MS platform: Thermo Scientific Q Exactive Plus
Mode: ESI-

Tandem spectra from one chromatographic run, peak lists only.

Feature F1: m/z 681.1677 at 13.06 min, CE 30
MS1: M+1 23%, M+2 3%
{67.896:73 296.066:10 297.035:14 417.074:14 442.318:12 475.111:28 495.117:31 515.127:18 681.166:100}

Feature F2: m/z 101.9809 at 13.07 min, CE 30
{61.216:11 67.877:100 97.440:56}

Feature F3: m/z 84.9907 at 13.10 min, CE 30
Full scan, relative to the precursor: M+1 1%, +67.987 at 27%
{54.467:97 70.468:100 70.920:94}

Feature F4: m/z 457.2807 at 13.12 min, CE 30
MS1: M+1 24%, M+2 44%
{69.092:14 193.837:14 389.270:100}

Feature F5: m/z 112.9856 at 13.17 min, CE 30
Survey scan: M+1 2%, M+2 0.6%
{83.037:100}

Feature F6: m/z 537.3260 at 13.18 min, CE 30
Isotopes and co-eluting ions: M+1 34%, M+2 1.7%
{96.960:3 101.946:1 166.933:1 255.234:2 327.221:1 355.385:1 413.971:1 537.325:100}

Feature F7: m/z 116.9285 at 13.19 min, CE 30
{50.601:72 51.233:70 57.017:83 59.095:100 60.330:69 65.685:79 89.495:84}

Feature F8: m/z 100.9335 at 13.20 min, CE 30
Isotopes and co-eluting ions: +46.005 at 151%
{55.436:86 67.546:97 96.608:100}

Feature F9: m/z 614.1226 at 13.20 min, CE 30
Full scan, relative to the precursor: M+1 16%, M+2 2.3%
{61.988:100 177.122:1 270.964:1 385.371:2}

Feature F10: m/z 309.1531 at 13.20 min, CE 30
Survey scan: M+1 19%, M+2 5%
{57.034:1 148.053:82 149.056:3 151.112:3 165.055:1 165.128:4 179.017:9 180.043:100 181.047:3 181.123:3 191.107:2 197.028:2 209.118:10 247.206:2 257.155:1 265.216:1 291.196:3 309.153:26}

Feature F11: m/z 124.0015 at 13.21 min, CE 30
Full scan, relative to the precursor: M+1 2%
{54.678:26 58.537:31 68.047:27 68.356:74 68.360:100 82.761:29 83.192:33 87.023:27 97.442:55 115.931:29}

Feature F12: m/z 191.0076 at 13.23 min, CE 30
{56.996:6 58.959:4 61.988:2 87.925:7 102.949:100 103.920:3 105.936:1 123.946:2 146.938:32}

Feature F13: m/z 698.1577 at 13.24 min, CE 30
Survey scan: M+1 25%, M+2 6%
{56.940:1 61.988:100 102.856:1 107.854:1 397.137:2 423.822:1 436.056:1 560.263:1}

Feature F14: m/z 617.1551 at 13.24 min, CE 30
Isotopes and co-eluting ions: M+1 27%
{51.982:27 181.216:26 503.249:66 549.253:67 617.151:100}

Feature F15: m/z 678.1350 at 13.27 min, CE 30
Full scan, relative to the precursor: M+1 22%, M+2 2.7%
{61.988:100 78.959:3 140.012:3}

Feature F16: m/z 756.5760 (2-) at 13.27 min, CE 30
{111.523:3 137.484:3 187.244:3 422.616:3 445.079:3 519.369:100 519.428:2 520.374:24 772.787:4}

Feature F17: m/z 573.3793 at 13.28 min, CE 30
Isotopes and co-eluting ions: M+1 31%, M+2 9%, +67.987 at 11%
{71.014:85 72.993:22 73.001:7 115.004:22 115.920:10 231.742:8 505.352:8 555.368:34 573.376:100}

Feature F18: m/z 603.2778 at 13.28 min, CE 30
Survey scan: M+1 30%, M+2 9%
{67.034:5 79.957:11 80.965:4 96.960:5 102.986:2 112.937:2 120.012:67 133.848:1 146.007:1 176.035:5 199.969:6 387.277:17 388.282:4 402.300:22 403.306:4 482.258:24 483.260:4 516.246:14 535.312:2 542.262:2 603.278:100}

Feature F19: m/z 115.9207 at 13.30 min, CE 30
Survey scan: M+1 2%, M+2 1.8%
{55.987:94 56.878:89 70.638:100 80.334:94 103.830:94}

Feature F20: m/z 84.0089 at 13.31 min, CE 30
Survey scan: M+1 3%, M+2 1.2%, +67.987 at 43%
{70.504:100 70.590:59}

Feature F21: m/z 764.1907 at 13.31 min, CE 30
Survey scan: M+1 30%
{67.976:7 67.980:7 84.009:100 85.012:2 103.040:3 306.879:2 328.986:2 375.038:3 480.282:2 519.096:3 539.109:3 559.114:8 579.118:7}

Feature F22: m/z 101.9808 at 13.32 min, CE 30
{58.733:100}

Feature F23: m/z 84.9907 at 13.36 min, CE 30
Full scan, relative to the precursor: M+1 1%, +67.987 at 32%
{70.426:100 82.799:54 83.010:74}

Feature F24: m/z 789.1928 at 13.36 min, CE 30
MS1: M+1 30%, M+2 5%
{61.989:33 75.078:28 103.040:33 111.989:26 132.161:25 142.880:23 159.033:27 220.973:30 222.996:29 306.281:29 547.274:29 623.128:95 643.132:74 682.890:30 685.062:30 772.606:50 789.190:100}

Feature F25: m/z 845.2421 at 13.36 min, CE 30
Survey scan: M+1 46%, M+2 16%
{67.946:100 142.085:13 203.238:14 772.783:15}

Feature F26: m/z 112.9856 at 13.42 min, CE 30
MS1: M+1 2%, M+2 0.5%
{50.363:92 55.004:80 78.555:93 79.739:88 80.789:88 104.273:88 105.596:100}

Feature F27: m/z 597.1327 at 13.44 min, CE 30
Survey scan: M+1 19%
{79.869:95 146.924:95 249.742:85 388.670:100}

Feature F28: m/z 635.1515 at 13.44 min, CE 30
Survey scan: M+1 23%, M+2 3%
{84.009:100 113.942:33 139.941:30 253.118:38 383.744:34 431.915:33 593.441:41 614.144:47}

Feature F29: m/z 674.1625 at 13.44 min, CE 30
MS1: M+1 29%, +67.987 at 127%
{57.976:3 84.009:100 104.090:3 115.937:3 158.851:2 168.973:3 271.231:3 271.834:3 273.032:3 473.194:3}

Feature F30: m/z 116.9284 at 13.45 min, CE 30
{72.829:92 78.630:94 114.347:100}
